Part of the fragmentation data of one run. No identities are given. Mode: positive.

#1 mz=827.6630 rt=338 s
827.6627 = 1000; 628.5370 = 9; 599.5094 = 8; 340.2909 = 9; 184.0730 = 243

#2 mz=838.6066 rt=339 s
838.6009 = 318; 780.5550 = 1000; 653.5439 = 119; 184.0732 = 121

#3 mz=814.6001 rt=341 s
814.5954 = 970; 756.5532 = 1000; 184.0728 = 231

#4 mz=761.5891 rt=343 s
703.5760 = 1000; 576.5068 = 45; 184.0731 = 256

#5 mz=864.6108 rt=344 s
864.5981 = 1000; 846.6434 = 40; 806.5703 = 573; 781.5742 = 20; 184.0717 = 221

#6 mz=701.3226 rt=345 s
603.5283 = 248; 603.5179 = 99; 560.4760 = 478; 532.7984 = 93; 532.0836 = 47; 184.0712 = 1000

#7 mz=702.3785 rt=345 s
685.5767 = 119; 685.5507 = 107; 684.5533 = 31; 684.5075 = 55; 561.4792 = 69; 547.4815 = 77; 184.0722 = 1000

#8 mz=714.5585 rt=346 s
704.5822 = 64; 703.5701 = 320; 666.4847 = 112; 573.4882 = 1000; 542.4922 = 62; 184.0730 = 113

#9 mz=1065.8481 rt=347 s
1065.8452 = 187; 726.5629 = 145; 725.5536 = 735; 704.5760 = 218; 703.5734 = 1000; 666.4807 = 157; 542.4935 = 43; 184.0729 = 160

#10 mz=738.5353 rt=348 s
597.4875 = 1000; 311.2585 = 120

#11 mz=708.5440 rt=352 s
708.5435 = 1000; 706.2781 = 10; 359.2571 = 17; 186.0777 = 65; 185.0766 = 133; 184.0733 = 320; 124.9994 = 11

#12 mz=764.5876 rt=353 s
706.5404 = 455; 623.5051 = 1000; 579.5275 = 624; 578.5212 = 129; 577.5203 = 105; 184.0722 = 95

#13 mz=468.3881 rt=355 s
468.3848 = 1000; 451.4418 = 440; 451.3774 = 347; 451.3562 = 486; 433.3976 = 136; 433.3286 = 181; 283.1800 = 558; 283.1668 = 322; 177.1214 = 87; 109.0981 = 68; 89.0651 = 41

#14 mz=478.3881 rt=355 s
478.3885 = 815; 337.2663 = 60; 88.1130 = 1000

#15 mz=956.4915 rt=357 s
956.4796 = 1000; 912.5765 = 155; 912.5552 = 86; 793.4686 = 40; 793.4348 = 178; 754.5489 = 52; 754.5250 = 161; 733.5671 = 96; 732.5594 = 56; 732.5308 = 26; 679.5801 = 169; 679.5605 = 235; 651.5306 = 32; 627.5174 = 24; 616.2758 = 82; 614.2857 = 157; 184.0727 = 43; 88.1136 = 28

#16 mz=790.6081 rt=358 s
790.6055 = 177; 732.5536 = 1000; 369.3516 = 45; 184.0730 = 146

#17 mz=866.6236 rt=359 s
866.6230 = 1000; 808.5763 = 170; 807.5718 = 19; 184.0721 = 132

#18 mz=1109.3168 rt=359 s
1109.3130 = 245; 755.5410 = 258; 754.5348 = 1000; 733.5590 = 187; 732.5504 = 836; 695.4611 = 77; 571.4703 = 42; 184.0719 = 85

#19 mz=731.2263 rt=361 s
729.5666 = 61; 728.5707 = 105; 727.5728 = 85; 707.5903 = 41; 706.5912 = 54; 670.4998 = 32; 669.5020 = 35; 186.0766 = 35; 185.0767 = 171; 184.0729 = 1000

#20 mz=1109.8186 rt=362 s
1109.8202 = 707; 780.5549 = 42; 758.5764 = 40; 758.5395 = 50; 756.5305 = 82; 755.5356 = 649; 754.5344 = 1000; 734.5514 = 75; 733.5551 = 479; 732.5515 = 921; 729.5928 = 38; 728.5853 = 71; 727.5768 = 53; 706.5989 = 45; 706.5778 = 43; 705.5714 = 67; 695.4589 = 77; 184.0723 = 134

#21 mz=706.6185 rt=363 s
704.3362 = 31; 185.0761 = 267; 184.0730 = 1000; 124.9999 = 37

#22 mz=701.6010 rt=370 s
683.5638 = 1000; 539.5207 = 77; 521.5118 = 516; 520.5067 = 103; 505.5177 = 35; 503.5019 = 150; 502.4983 = 32; 282.2801 = 31; 265.2714 = 238; 264.2682 = 281

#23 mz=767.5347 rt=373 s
767.5436 = 955; 626.5196 = 1000; 625.5129 = 125; 624.5073 = 86; 184.0727 = 42

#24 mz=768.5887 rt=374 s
766.1075 = 40; 750.5445 = 127; 709.4788 = 597; 627.5259 = 1000; 626.5167 = 151; 625.5161 = 123; 599.5048 = 862; 585.4865 = 398; 563.5024 = 139; 313.2737 = 90; 184.0728 = 645; 170.0568 = 47; 146.9815 = 60

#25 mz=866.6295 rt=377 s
866.6265 = 1000; 808.5848 = 721; 681.5718 = 58; 184.0729 = 170

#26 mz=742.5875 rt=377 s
601.5088 = 1000; 600.5070 = 239; 599.5035 = 161; 315.2807 = 48; 314.2780 = 90; 313.2748 = 68; 184.0732 = 47

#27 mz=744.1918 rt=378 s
603.5140 = 1000; 602.5115 = 373; 601.5102 = 426; 600.5052 = 99; 575.5057 = 229; 316.2843 = 31; 315.2784 = 55; 314.2758 = 49; 185.0764 = 49; 184.0733 = 233

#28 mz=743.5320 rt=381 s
602.5173 = 1000; 601.5111 = 160; 600.5076 = 143; 184.0726 = 86

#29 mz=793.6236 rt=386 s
735.5745 = 211; 652.5378 = 1000; 651.5362 = 90; 608.5598 = 38; 184.0734 = 134

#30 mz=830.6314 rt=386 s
772.5828 = 1000; 771.5467 = 33; 743.5732 = 31; 734.6034 = 35; 734.5803 = 52; 647.4858 = 30; 645.5742 = 80; 645.5389 = 36; 631.5607 = 102; 630.5479 = 37; 184.0732 = 272

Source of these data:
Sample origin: Mus musculus
Method: QTOF positive mode
Material: macrophages
Genotype: wild type
Treatment: adipocyte conditioned medium, BSA
Study: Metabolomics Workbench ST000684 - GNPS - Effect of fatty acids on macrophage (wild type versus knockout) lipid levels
